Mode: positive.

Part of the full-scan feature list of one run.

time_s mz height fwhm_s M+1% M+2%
957 505.433 7.1e0 7 - -
957 523.507 1.3e1 5 - -
958 536.523 3.8e1 7 - -
958 496.490 2.0e1 5 - -
958 644.600 1.9e1 3 - -
958 624.641 3.0e1 7 - -
958 623.628 2.1e1 6 - -
958 498.499 2.1e1 5 - -
958 182.194 1.9e1 11 - -
958 541.550 1.9e1 7 - -
958 661.635 1.4e1 4 - -
958 763.438 9.6e0 3 - -
958 480.461 9.1e0 5 - -
958 304.883 7.1e0 6 - -
959 548.511 3.7e1 2 - -
959 605.582 2.4e1 5 - -
959 572.512 1.8e1 4 - -
959 628.598 1.7e1 8 - -
959 665.693 8.1e0 4 - -
959 596.595 2.9e1 7 - -
959 241.890 2.7e1 5 - -
959 642.596 2.0e1 7 - -
959 470.468 1.0e1 5 - -
960 590.560 3.3e1 5 - -
960 688.679 1.7e1 5 - -
960 638.651 3.2e1 5 - -
960 604.573 3.1e1 4 - -
960 602.557 2.9e1 7 - -
960 596.618 2.7e1 3 - -
960 650.647 2.5e1 4 - -
960 102.129 2.5e1 28 - -
960 646.631 2.5e1 4 - -
960 565.553 2.1e1 4 - -
960 678.672 2.0e1 6 - -
960 527.534 1.2e1 7 - -
961 562.525 3.0e1 5 - -
961 293.290 1.7e1 5 - -
961 704.723 1.3e1 4 - -
961 618.605 3.0e1 6 - -
961 607.594 2.7e1 7 - -
961 546.510 2.3e1 3 - -
961 583.613 1.6e1 2 - -
962 273.171 2.5e1 7 - -
962 648.642 2.3e1 6 - -
962 624.631 2.3e1 5 - -
962 593.590 2.2e1 8 - -
962 581.588 2.0e1 18 - -
962 468.450 1.4e1 3 - -
963 312.326 2.1e1 3 - -
963 715.181 1.8e1 7 - -
963 101.505 1.4e1 6 - -
963 105.956 1.3e1 5 - -
963 663.458 1.0e1 6 - -
963 656.601 1.1e1 4 - -
963 681.637 7.6e0 4 - -
964 146.981 3.4e1 8 - -
964 101.011 1.5e1 10 - -
964 129.992 4.1e0 4 - -
964 524.515 3.4e1 8 - -
964 534.499 3.0e1 4 - -
964 597.613 2.0e1 7 - -
964 572.507 1.3e1 5 - -
964 492.457 6.3e0 5 - -
965 568.575 3.3e1 4 - -
965 406.334 2.2e1 3 - -
965 102.132 2.2e1 4 - -
965 574.535 1.9e1 6 - -
965 558.514 1.6e1 4 - -
965 663.660 1.0e1 4 - -
965 689.688 8.1e0 7 - -
965 622.625 3.6e1 5 - -
965 536.518 2.9e1 9 - -
965 526.534 2.4e1 5 - -
965 579.579 2.3e1 4 - -
965 509.498 1.0e1 3 - -
966 620.610 3.0e1 2 - -
966 284.909 2.5e1 4 - -
966 170.096 1.6e1 5 - -
966 115.967 1.2e1 9 - -
966 183.971 1.0e1 4 - -
966 109.524 6.1e0 5 - -
966 553.553 2.6e1 6 - -
966 100.013 2.5e1 12 - -
966 595.598 2.2e1 5 - -
966 165.992 1.1e1 6 - -
967 632.601 3.2e1 7 - -
967 675.672 1.9e1 4 - -
967 243.885 3.3e1 3 - -
967 140.998 2.9e1 5 - -
967 586.542 1.1e1 7 - -
968 112.515 2.4e1 15 - -
968 112.085 1.2e1 4 - -
968 103.958 2.8e1 34 - -
968 648.652 2.8e1 7 - -
968 662.665 2.4e1 6 - -
968 136.025 2.3e1 4 - -
968 539.547 1.4e1 4 - -
969 594.596 3.9e1 5 - -
969 142.993 1.9e1 4 - -
969 525.527 1.2e1 5 - -
